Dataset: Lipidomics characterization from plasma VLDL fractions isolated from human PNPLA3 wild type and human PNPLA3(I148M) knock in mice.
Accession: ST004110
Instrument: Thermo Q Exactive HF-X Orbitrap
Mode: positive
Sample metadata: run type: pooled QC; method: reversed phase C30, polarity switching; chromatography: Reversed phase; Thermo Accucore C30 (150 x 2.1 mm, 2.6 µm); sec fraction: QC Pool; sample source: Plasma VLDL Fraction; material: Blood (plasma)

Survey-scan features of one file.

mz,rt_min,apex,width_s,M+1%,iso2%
925.378,9.86,5.7e5,17,-,-
926.355,9.86,3.8e5,16,-,-
489.145,9.86,3.4e5,17,-,-
927.377,9.86,2.9e5,16,-,-
714.248,9.87,1.9e5,16,-,-
968.284,9.88,7.7e5,23,-,-
689.558,9.88,6.2e5,18,-,-
957.288,9.88,5.6e5,19,-,-
925.182,9.88,4.9e5,16,85,-
892.232,9.88,3.7e5,16,51,-
1007.308,9.88,2.8e5,14,-,-
447.117,9.88,1.8e5,14,-,-
828.317,9.89,9.7e5,16,84,-
995.302,9.89,1.9e5,3,-,-
690.561,9.90,2.5e5,19,-,-
302.561,9.90,2.2e5,6,-,-
830.317,9.92,6.0e5,16,-,-
969.282,9.93,4.9e5,22,-,-
255.066,9.94,2.0e5,12,-,-
831.317,9.97,3.2e5,17,-,-
804.553,10.00,3.9e5,23,-,-
343.172,10.05,4.7e5,56,-,-
792.554,10.05,3.5e5,16,-,-
670.150,10.18,1.9e5,16,-,-
838.216,10.19,1.9e5,17,40,-
285.130,10.20,5.0e5,50,-,-
774.216,10.22,1.9e5,23,-,-
652.194,10.23,5.0e5,17,54,39
802.248,10.25,2.3e5,18,-,-
338.107,10.27,4.2e5,56,-,-
781.557,10.29,8.1e5,21,-,-
425.214,10.31,3.6e5,54,-,-
758.276,10.32,3.1e5,16,-,-
271.151,10.36,1.1e6,59,-,-
759.277,10.36,2.3e5,15,-,-
984.234,10.39,3.6e5,35,91,87
784.575,10.42,6.9e5,20,-,-
822.202,10.42,2.9e5,20,65,30
987.232,10.42,1.9e5,20,61,-
833.277,10.43,4.1e5,18,-,-
768.553,10.44,3.4e5,19,-,-
820.204,10.46,4.4e5,22,76,-
721.585,10.46,2.5e5,58,-,-
852.246,10.48,1.1e6,17,76,65
758.582,10.48,2.2e5,14,-,-
834.274,10.48,2.0e5,16,-,-
764.542,10.50,6.7e5,18,-,-
596.168,10.50,4.0e5,16,49,39
569.540,10.51,3.0e5,18,-,-
856.243,10.51,1.9e5,14,37,-
786.524,10.52,2.7e5,18,53,-
554.175,10.54,2.3e5,127,-,-
743.564,10.55,4.2e5,17,-,-
745.699,10.56,5.9e5,25,-,-
765.545,10.56,3.1e5,17,-,-
742.560,10.58,9.2e5,19,-,-
984.278,10.58,8.1e5,16,91,88
801.726,10.58,5.3e5,24,-,-
786.707,10.58,7.3e5,28,-,-
818.274,10.58,4.3e5,17,-,-
761.237,10.58,1.9e5,13,-,-
770.694,10.60,3.0e5,22,-,-
820.278,10.60,2.4e5,12,50,33
760.237,10.60,2.3e5,16,-,-
819.280,10.62,3.0e5,15,-,-
800.723,10.63,8.9e5,24,-,-
794.569,10.65,2.3e5,21,-,-
816.263,10.65,5.4e5,16,73,-
710.615,10.66,2.9e5,24,-,-
1049.301,10.66,2.1e5,14,-,-
769.689,10.67,6.5e5,23,-,-
1059.255,10.67,2.1e5,19,-,-
241.050,10.68,3.2e5,7,-,-
255.066,10.68,2.1e5,11,-,-
787.710,10.73,4.3e5,23,30,-
758.676,10.73,2.1e5,23,-,-
913.261,10.73,2.0e5,12,88,-
758.712,10.73,7.6e5,27,49,-
901.244,10.73,2.1e5,7,-,-
744.697,10.74,1.0e6,30,-,-
1058.254,10.75,2.8e5,10,-,-
899.243,10.75,2.7e5,13,-,-
773.693,10.75,2.4e5,16,-,-
1060.253,10.75,2.1e5,12,-,-
709.691,10.76,4.7e5,19,-,-
816.718,10.76,2.7e5,8,-,-
710.713,10.77,3.5e5,16,42,-
403.232,10.77,2.5e5,14,-,-
840.215,10.77,2.4e5,14,-,-
577.512,10.77,1.9e5,5,-,-
861.230,10.77,4.2e5,16,62,60
900.245,10.77,2.3e5,14,-,-
778.722,10.77,2.0e5,7,-,-
628.194,10.77,2.0e5,3,-,-
758.558,10.78,3.7e5,16,-,-
796.712,10.78,2.1e5,19,-,-
266.172,10.78,1.8e5,9,-,-
839.215,10.79,6.8e5,16,-,-
784.673,10.79,2.9e5,12,-,-
517.255,10.79,2.5e5,12,-,-
360.323,10.79,2.5e5,10,-,-
567.476,10.79,2.0e5,7,-,-
549.481,10.79,2.0e5,7,-,-
378.402,10.79,1.9e5,5,-,-
761.724,10.80,6.6e5,26,-,-
725.687,10.80,3.1e5,49,-,-
384.325,10.80,2.9e5,30,-,-
539.446,10.80,2.8e5,11,-,-
655.210,10.81,4.2e5,17,-,-
656.209,10.81,2.9e5,13,-,-
519.473,10.81,2.1e5,9,-,-
261.131,10.81,1.9e5,5,-,-
214.274,10.82,5.9e5,6,-,-
849.235,10.82,2.5e5,15,-,-
343.153,10.82,2.2e5,7,-,-
798.690,10.83,3.6e5,18,-,-
774.706,10.83,3.1e5,9,-,-
491.442,10.83,2.0e5,7,-,-
704.658,10.84,6.0e5,27,-,-
409.312,10.84,2.8e5,4,-,-
386.341,10.84,2.5e5,12,-,-
888.230,10.84,2.3e5,5,-,-
376.318,10.84,2.0e5,5,-,-
810.582,10.84,1.0e6,15,-,-
1041.316,10.84,4.9e5,5,-,-
728.671,10.84,2.6e5,9,-,-
1044.317,10.84,2.0e5,3,-,-
725.555,10.85,6.4e5,14,-,-
647.644,10.85,3.0e5,18,-,-
267.106,10.85,2.7e5,7,-,-
929.595,10.85,2.3e5,5,-,-
494.476,10.86,1.9e5,63,-,-
668.664,10.87,2.2e5,12,-,-
282.279,10.87,2.3e5,11,-,-
665.687,10.87,2.2e5,6,-,-
684.611,10.88,6.1e5,26,-,-
855.571,10.88,4.2e5,18,-,-
726.559,10.88,3.6e5,11,-,-
999.410,10.88,3.5e5,4,-,-
776.576,10.88,3.5e5,13,-,-
896.538,10.88,2.9e5,8,-,-
422.761,10.88,2.8e5,6,-,-
551.240,10.88,2.7e5,11,-,-
601.470,10.88,2.1e5,12,-,-
667.661,10.89,8.1e5,34,-,-
1021.216,10.89,4.3e5,3,-,-
1082.330,10.89,2.5e5,8,-,-
253.090,10.89,2.4e5,9,-,-
449.432,10.89,2.1e5,3,-,-
546.487,10.90,7.2e5,28,43,-
834.172,10.90,2.4e5,3,-,-
706.537,10.91,5.4e5,16,-,-
654.210,10.91,5.4e5,15,-,-
1018.299,10.91,2.2e5,7,-,-
1005.286,10.91,9.2e5,15,-,-
807.483,10.91,6.2e5,13,-,-
214.280,10.91,4.2e5,7,-,-
420.331,10.91,3.5e5,13,-,-
663.639,10.91,3.4e5,10,-,-
896.233,10.91,2.5e5,10,-,-
288.253,10.91,2.3e5,12,-,-
645.498,10.91,1.9e5,6,-,-
683.608,10.92,1.0e6,75,-,-
1039.314,10.92,7.5e5,19,-,-
965.250,10.92,5.7e5,12,52,-
928.590,10.92,4.7e5,17,-,-
795.708,10.92,3.6e5,44,-,-
800.932,10.92,2.5e5,11,-,-
799.939,10.93,5.3e5,14,-,-
669.619,10.93,3.9e5,34,-,-
201.638,10.93,3.7e5,18,-,-
720.635,10.93,2.6e5,17,-,-
989.167,10.93,2.4e5,6,-,-
761.631,10.94,9.7e5,17,-,-
813.280,10.94,6.3e5,8,-,-
201.644,10.94,3.0e5,17,-,-
814.295,10.94,3.0e5,16,-,-
246.101,10.94,2.4e5,13,-,-
239.127,10.94,2.1e5,6,-,-
302.563,10.95,5.9e5,6,-,-
1081.328,10.95,4.4e5,16,-,-
494.476,10.95,2.8e5,11,-,-
832.631,10.95,3.0e5,9,-,-
341.108,10.96,5.3e5,17,-,-
808.529,10.96,3.2e5,10,-,-
285.170,10.96,2.9e5,36,-,-
532.411,10.96,2.6e5,4,-,-
539.446,10.96,2.5e5,3,-,-
453.397,10.96,2.2e5,3,-,-
617.176,10.96,2.1e5,4,-,-
1016.301,10.97,8.5e5,16,55,-
1020.218,10.97,4.0e5,16,-,-
403.232,10.97,3.0e5,10,-,-
343.153,10.97,2.2e5,3,-,-
964.252,10.98,4.5e5,7,-,-
929.595,10.98,2.6e5,4,-,-
201.890,10.98,2.4e5,13,-,-
201.894,10.98,2.0e5,15,-,-
371.101,10.98,7.3e5,19,-,-
999.409,10.98,3.6e5,4,-,-
378.401,10.98,2.4e5,7,-,-
729.590,10.99,9.2e5,18,-,-
1007.239,10.99,8.0e5,14,57,-
1019.216,10.99,4.6e5,17,-,-
281.053,10.99,4.4e5,13,-,-
762.727,10.99,3.5e5,28,-,-
792.589,10.99,3.5e5,17,-,-
1044.302,10.99,3.3e5,12,-,-
689.640,10.99,2.8e5,8,-,-
212.149,10.99,2.8e5,209,-,-
241.050,10.99,2.6e5,3,-,-
1032.307,10.99,2.2e5,5,-,-
302.558,11.00,7.1e5,16,-,-
578.126,11.00,4.1e5,11,-,-
302.552,11.00,2.6e5,5,-,-
1067.313,11.01,8.8e5,17,-,-
835.592,11.01,7.7e5,15,-,-
605.818,11.01,5.7e5,16,-,-
614.595,11.01,5.6e5,9,-,-
606.809,11.01,3.4e5,14,-,-
1069.316,11.01,3.2e5,5,-,-
615.607,11.01,2.8e5,16,-,-
1058.255,11.01,2.6e5,3,-,-
739.602,11.01,2.6e5,3,-,-
477.462,11.01,2.5e5,4,-,-
209.153,11.01,1.9e5,3,-,-
214.278,11.02,7.6e5,7,-,-
700.635,11.02,3.6e5,20,-,-
371.358,11.02,3.2e5,9,-,-
372.101,11.02,2.8e5,6,-,-
230.247,11.02,2.2e5,4,-,-
854.567,11.02,7.1e5,15,-,-
637.183,11.02,3.8e5,16,-,-
338.341,11.03,5.6e5,36,-,-
730.593,11.03,5.1e5,15,-,-
345.067,11.03,3.0e5,14,-,-
776.574,11.03,2.7e5,5,-,-
214.272,11.04,9.2e5,10,-,-
595.159,11.04,7.4e5,18,52,44
445.119,11.04,5.5e5,18,-,-
963.251,11.04,4.3e5,18,-,-
738.570,11.04,3.7e5,2,-,-
221.086,11.04,2.9e5,9,-,-
461.042,11.04,2.2e5,5,-,-
1040.304,11.05,1.0e6,19,-,-
355.069,11.05,7.5e5,18,36,-
531.407,11.05,6.9e5,18,-,-
322.294,11.05,3.1e5,18,-,-
778.249,11.06,3.8e5,11,-,-
593.157,11.06,3.2e5,16,-,-
609.899,11.06,2.9e5,10,-,-
449.432,11.06,2.7e5,5,-,-
409.311,11.06,2.4e5,24,-,-
790.583,11.06,2.4e5,3,-,-
241.050,11.06,2.3e5,4,-,-
707.544,11.06,2.3e5,7,-,-
616.177,11.06,1.0e6,18,-,-
639.215,11.06,3.6e5,9,-,-
701.581,11.06,2.3e5,5,-,-
537.166,11.06,2.3e5,26,-,-
1068.314,11.07,4.3e5,14,-,-
610.457,11.07,2.7e5,9,-,-
465.427,11.08,2.5e5,26,-,-
577.125,11.09,6.4e5,16,-,-
609.909,11.09,2.6e5,16,-,-
475.094,11.09,2.4e5,7,-,-
747.679,11.10,6.7e5,72,-,-
791.540,11.10,5.8e5,13,-,-
431.384,11.10,2.6e5,12,-,-
244.190,11.10,2.6e5,20,-,-
793.592,11.10,2.5e5,4,-,-
665.602,11.10,6.9e5,2,-,-
700.571,11.10,4.7e5,13,-,-
585.476,11.10,3.8e5,12,-,-
801.726,11.10,3.0e5,9,-,-
519.474,11.10,3.0e5,37,-,-
624.199,11.11,8.4e5,16,59,-
214.268,11.11,3.7e5,4,-,-
547.490,11.11,3.3e5,8,-,-
579.124,11.11,3.2e5,10,-,-
610.468,11.11,2.6e5,13,-,-
638.186,11.11,2.6e5,16,-,-
628.195,11.11,2.3e5,8,-,-
392.313,11.11,2.3e5,18,-,-
267.106,11.11,1.9e5,4,-,-
739.595,11.12,5.8e5,21,55,-
302.553,11.12,2.7e5,6,-,-
640.213,11.12,2.3e5,9,-,-
443.182,11.13,2.7e5,6,-,-
606.566,11.13,1.9e5,19,-,-
611.109,11.13,2.6e5,4,-,-
748.682,11.13,2.2e5,10,-,-
1069.315,11.13,1.9e5,3,-,-
638.215,11.14,5.2e5,15,-,-
718.674,11.14,2.3e5,7,-,-
384.325,11.14,2.2e5,15,-,-
271.226,11.14,2.0e5,2,-,-
610.258,11.15,3.7e5,6,-,-
787.710,11.15,2.7e5,8,-,-
816.718,11.15,2.5e5,12,-,-
247.166,11.15,2.3e5,12,-,-
567.476,11.16,3.8e5,13,37,-
338.107,11.16,3.4e5,15,-,-
663.639,11.16,2.2e5,7,-,-
208.039,11.16,2.1e5,6,-,-
290.268,11.17,4.8e5,85,-,-
266.172,11.17,2.2e5,26,-,-
763.702,11.17,2.0e5,8,-,-
491.442,11.17,1.9e5,22,-,-
517.256,11.17,3.1e5,20,-,-
410.761,11.17,2.5e5,15,-,-
283.175,11.18,2.1e5,20,-,-
784.618,11.18,2.1e5,4,-,-
782.436,11.18,1.9e5,3,-,-
888.566,11.19,8.1e5,21,-,-
497.423,11.19,2.6e5,20,-,-
759.714,11.19,2.4e5,12,-,-
1223.325,11.19,2.3e5,8,95,92
903.336,11.20,7.6e5,16,77,-
430.380,11.20,3.0e5,10,-,-
477.478,11.20,2.1e5,10,-,-
629.541,11.21,3.2e5,17,-,-
902.336,11.21,7.2e5,17,-,-
250.177,11.21,3.6e5,27,-,-
799.695,11.21,2.3e5,14,-,-
522.507,11.21,1.9e5,14,-,-
783.661,11.23,6.6e5,25,-,-
924.269,11.24,2.2e5,8,77,56
408.308,11.25,6.1e5,48,-,-
782.681,11.25,4.0e5,15,-,-
376.318,11.25,2.6e5,35,-,-
872.537,11.25,2.5e5,18,-,-
966.317,11.25,2.3e5,9,92,-
782.653,11.26,1.0e6,21,-,-
551.240,11.26,3.1e5,26,-,-
288.253,11.26,2.1e5,10,-,-
493.473,11.27,5.8e5,32,-,-
859.602,11.27,2.1e5,14,-,-
595.508,11.27,1.9e5,8,-,-
732.659,11.28,9.2e5,23,49,13
782.500,11.29,6.5e5,18,-,-
788.986,11.29,4.2e5,7,-,-
343.153,11.29,2.3e5,56,-,-
789.999,11.29,2.2e5,15,-,-
782.969,11.29,2.0e5,14,-,-
909.545,11.29,6.3e5,17,-,-
286.237,11.29,1.9e5,13,-,-
553.389,11.31,4.8e5,49,-,-
551.483,11.31,2.3e5,7,-,-
858.598,11.32,3.9e5,20,-,-
776.231,11.33,4.1e5,2,-,-
717.613,11.34,3.7e5,33,35,-
910.548,11.34,3.2e5,20,-,-
907.599,11.34,2.9e5,19,-,-
214.270,11.35,4.3e5,3,-,-
782.160,11.35,1.9e5,13,-,-
894.221,11.36,1.9e5,3,-,-
391.283,11.36,3.3e5,49,-,-
782.459,11.36,3.2e5,17,-,-
889.571,11.36,2.7e5,19,-,-
831.569,11.37,7.4e5,14,-,-
1060.252,11.37,3.3e5,18,-,-
214.277,11.37,2.6e5,5,-,-
419.314,11.37,1.8e5,4,-,-
230.247,11.37,1.8e5,18,-,-
513.419,11.38,2.0e5,6,-,-
719.648,11.40,3.7e5,83,-,-
255.066,11.40,2.5e5,14,-,-
302.557,11.40,3.5e5,12,-,-
820.523,11.40,2.6e5,9,-,-
792.551,11.41,4.2e5,7,66,-
797.527,11.41,2.5e5,11,-,-
1160.337,11.41,2.0e5,4,-,-
1061.251,11.43,2.3e5,14,-,-
774.706,11.43,2.8e5,25,-,-
826.606,11.43,2.4e5,7,-,-
532.410,11.43,2.3e5,23,-,-
477.478,11.43,1.9e5,3,-,-
822.591,11.44,1.9e5,4,-,-
802.605,11.45,4.4e5,16,-,-
603.533,11.45,2.3e5,19,-,-
740.522,11.46,9.6e5,16,-,-
1058.253,11.46,3.6e5,15,86,-
699.638,11.46,2.6e5,16,-,-
809.542,11.46,2.4e5,8,-,-
706.593,11.46,2.3e5,20,-,-
747.562,11.46,2.1e5,21,-,-
782.058,11.47,3.5e5,10,-,-
758.194,11.47,2.5e5,8,-,-
239.127,11.47,2.3e5,53,-,-
674.620,11.47,2.1e5,2,-,-
881.594,11.47,2.1e5,13,-,-
758.948,11.47,3.6e5,8,-,-
315.122,11.47,2.2e5,29,-,-
895.222,11.48,2.5e5,16,-,-
764.573,11.48,2.5e5,11,-,-
848.538,11.49,5.3e5,16,63,-
705.589,11.49,4.7e5,19,-,-
741.524,11.49,4.2e5,17,-,-
758.419,11.49,3.9e5,5,-,-
